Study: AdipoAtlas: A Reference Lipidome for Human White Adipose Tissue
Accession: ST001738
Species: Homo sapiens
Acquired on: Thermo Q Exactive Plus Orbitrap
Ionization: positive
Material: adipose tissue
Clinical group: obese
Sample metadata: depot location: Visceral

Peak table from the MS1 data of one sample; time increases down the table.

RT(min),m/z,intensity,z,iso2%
13.94,201.072,8.1e5,-,-
13.95,177.981,1.6e6,-,-
13.95,218.010,2.4e5,-,-
13.96,215.096,2.0e5,-,-
13.98,187.098,2.0e5,-,-
13.98,213.020,2.0e5,-,-
14.00,158.973,1.9e6,-,-
14.03,233.915,2.2e5,-,-
14.04,158.978,8.2e5,-,-
14.04,276.196,2.3e5,-,-
14.06,276.196,2.1e5,-,-
14.06,187.098,2.1e5,-,-
14.07,162.969,1.1e6,-,-
14.07,210.059,1.0e6,-,-
14.07,205.086,2.0e5,-,-
14.08,214.085,5.1e5,-,-
14.08,198.997,2.3e5,-,-
14.08,235.913,2.1e5,-,-
14.09,162.969,1.1e6,-,-
14.10,192.125,1.5e6,-,-
14.11,198.997,2.4e5,-,-
14.14,199.006,2.5e5,-,-
14.16,161.968,1.1e6,-,-
14.17,223.097,5.8e5,-,-
14.17,214.095,5.2e5,-,-
14.19,162.969,1.2e6,-,-
14.21,198.997,2.2e5,-,-
14.24,199.039,2.6e6,-,-
14.24,158.154,1.5e6,-,-
14.24,206.140,3.8e5,-,-
14.24,201.002,2.0e5,-,-
14.24,279.159,6.9e5,-,-
14.24,276.196,2.3e5,-,-
14.25,162.113,7.5e5,-,-
14.25,214.085,5.4e5,-,-
14.26,158.973,2.1e6,-,-
14.26,176.023,1.0e6,-,-
14.27,165.114,1.4e6,-,-
14.27,206.140,4.0e5,-,-
14.31,214.095,4.2e5,-,-
